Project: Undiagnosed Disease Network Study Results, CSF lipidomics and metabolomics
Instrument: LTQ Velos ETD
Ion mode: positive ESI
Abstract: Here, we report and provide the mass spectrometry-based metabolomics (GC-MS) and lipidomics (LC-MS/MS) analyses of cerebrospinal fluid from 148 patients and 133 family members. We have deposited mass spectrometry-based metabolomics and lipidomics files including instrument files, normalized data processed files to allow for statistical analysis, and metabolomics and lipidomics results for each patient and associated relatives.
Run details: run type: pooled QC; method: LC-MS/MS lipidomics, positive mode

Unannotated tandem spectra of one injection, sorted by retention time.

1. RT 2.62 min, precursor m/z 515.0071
strong (>30%): 186.995 268.998 104.992

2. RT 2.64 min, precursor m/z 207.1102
strong (>30%): 189.155 165.159 133.015 164.195 121.114 147.079
medium (5-30%): 161.192 149.110 111.138 190.120 132.159 174.916 106.092 171.151
weak (<5%): 142.991 150.942 123.148 124.019 145.075

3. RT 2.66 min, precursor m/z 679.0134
strong (>30%): 268.998 186.995
medium (5-30%): 104.992

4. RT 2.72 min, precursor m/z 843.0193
strong (>30%): 678.946 760.930
medium (5-30%): 514.947 596.921
weak (<5%): 677.536

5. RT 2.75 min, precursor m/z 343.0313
strong (>30%): 255.105 261.207 268.150 325.332 297.213 198.025 311.074
medium (5-30%): 269.055 307.210 283.207 285.102 211.105 282.274 299.022 289.073 181.144 296.181 267.077 213.100 195.174 193.055 326.163

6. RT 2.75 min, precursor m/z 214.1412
strong (>30%): 151.001 196.168 197.171 195.181 150.090
medium (5-30%): 185.060 181.108 186.142 171.099 140.021 149.082 112.972
weak (<5%): 88.088 99.100 154.098 92.096 138.094 126.077

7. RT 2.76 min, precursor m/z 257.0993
strong (>30%): 257.099
weak (<5%): 159.080 197.090

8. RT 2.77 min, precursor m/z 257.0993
strong (>30%): 159.045 239.178
medium (5-30%): 118.116 240.188 225.136 193.160 175.082
weak (<5%): 211.140 221.232 197.135 213.116 151.079 169.073 95.023 131.125 210.266 238.073 81.009 183.191 167.112

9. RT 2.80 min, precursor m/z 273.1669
strong (>30%): 273.171 245.149 255.178
medium (5-30%): 186.081 256.168 241.080 227.226 214.959 213.146 209.193 185.046 191.096 110.063 210.945 203.050 129.075 137.134 171.147
weak (<5%): 200.166 183.211 58.050 217.180

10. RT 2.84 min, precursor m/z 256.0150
strong (>30%): 238.179 239.195 213.182 237.234 223.114 224.152 195.063
medium (5-30%): 199.198 209.167 196.141 219.215 228.196 210.162 174.128 200.183 138.166 163.174 123.133 139.019 221.183
weak (<5%): 137.159 235.256

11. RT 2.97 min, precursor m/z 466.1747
strong (>30%): 393.086
medium (5-30%): 337.024 449.147
weak (<5%): 466.180

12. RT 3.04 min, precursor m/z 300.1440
strong (>30%): 283.094 168.173 282.174
medium (5-30%): 268.224 254.200 265.134 242.186 123.133 257.171 272.139 240.128 241.077 226.237 212.122 236.109 211.207 203.163 155.158 244.106 264.048 258.889 258.182

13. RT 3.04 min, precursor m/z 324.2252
strong (>30%): 262.102 109.045
medium (5-30%): 307.160 280.113 116.049 234.071 166.065
weak (<5%): 156.081 250.103

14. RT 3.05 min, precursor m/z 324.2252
strong (>30%): 262.069 280.006
medium (5-30%): 249.190 307.170 109.035 306.160
weak (<5%): 250.232 116.047 305.079 292.107 264.255 166.083 293.193 281.115

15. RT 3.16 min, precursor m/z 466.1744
strong (>30%): 393.086
medium (5-30%): 337.023 449.146

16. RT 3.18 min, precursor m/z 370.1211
strong (>30%): 322.135 311.242 338.110
medium (5-30%): 312.258 294.092 352.257 353.273 156.152 281.184
weak (<5%): 202.051 310.164 334.394 150.114 157.184 335.295 195.213

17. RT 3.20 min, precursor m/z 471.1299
strong (>30%): 453.182 454.322
medium (5-30%): 410.961 345.159 413.219 462.430 439.311 227.099 381.063 427.364 435.406 434.692 383.166 394.912 441.230 438.372
weak (<5%): 373.176 352.433 428.259 412.079 429.130 370.276

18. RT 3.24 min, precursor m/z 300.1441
strong (>30%): 282.195 283.227 268.175
medium (5-30%): 240.064 254.191 255.280 264.267 237.220 258.211 272.140 236.121 239.239 154.112 242.084 169.143 240.928 265.304 146.194 168.078 206.210 157.033 183.133

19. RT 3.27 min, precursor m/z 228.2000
strong (>30%): 211.174 193.130 175.119
medium (5-30%): 210.193
weak (<5%): 151.146 147.139 129.103 115.034

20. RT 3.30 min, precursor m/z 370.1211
strong (>30%): 322.145 370.125 338.070
medium (5-30%): 294.018 311.293 156.072 312.248
weak (<5%): 352.312 202.122 150.011

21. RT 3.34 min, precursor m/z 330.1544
strong (>30%): 312.223 186.075 313.228 311.310
medium (5-30%): 270.263 256.158 238.282 272.136 258.180 145.189 295.183 286.020 298.175 255.243 287.359 271.089 294.130 207.216 237.194 299.971 230.208 267.304

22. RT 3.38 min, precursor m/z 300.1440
strong (>30%): 282.101 283.116
medium (5-30%): 268.223 255.231 240.203 258.063 226.244 254.106 241.118 272.194 265.043 241.975 189.235 223.168 202.195 264.137 225.190 243.188 222.236 199.862 172.081 238.980

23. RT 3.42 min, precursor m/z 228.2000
strong (>30%): 211.160 193.149 175.111
medium (5-30%): 210.165
weak (<5%): 151.172 95.126

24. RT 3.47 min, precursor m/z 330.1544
strong (>30%): 312.307 186.033 270.207 313.243
medium (5-30%): 311.207 145.187 268.232 238.175 269.212 258.206 298.202 207.209 294.229 286.039 272.205 259.049 244.981 196.199 271.163 284.242 172.146 274.162

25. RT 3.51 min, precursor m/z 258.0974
strong (>30%): 226.163 240.120
medium (5-30%): 241.173 168.137 169.127
weak (<5%): 102.042 215.007 216.886 197.976 186.079 185.147 202.082 212.030 230.128 172.985 199.077 167.067

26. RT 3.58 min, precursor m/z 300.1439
strong (>30%): 282.220 283.204 240.110
medium (5-30%): 241.005 254.240 255.224 225.224 268.202 258.242 197.147 244.151 272.098 242.102 256.319 242.935 271.097 226.118 265.132 168.051 259.064 108.078 245.258

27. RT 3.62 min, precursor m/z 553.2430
strong (>30%): 495.191 439.127
medium (5-30%): 195.042 511.194 176.958 446.526 527.724 195.959

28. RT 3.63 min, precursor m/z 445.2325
strong (>30%): 300.143 251.085 341.018 295.191 271.205
medium (5-30%): 136.835 172.835 92.060

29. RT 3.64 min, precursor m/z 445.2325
strong (>30%): 429.055 428.328 427.185
medium (5-30%): 385.146 387.065 271.265 357.217 409.164 295.281 403.433 399.210 415.030 436.729 371.192 360.048 354.884 360.980
weak (<5%): 389.039 413.231 369.177 400.888 301.024

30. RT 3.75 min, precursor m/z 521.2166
strong (>30%): 503.384 461.234 502.701 504.269 237.243 485.176 489.343
medium (5-30%): 463.145 403.301 211.210 453.281 435.433 462.472 501.383 459.058 436.266 313.243 431.173 332.728 464.159 451.233 421.059
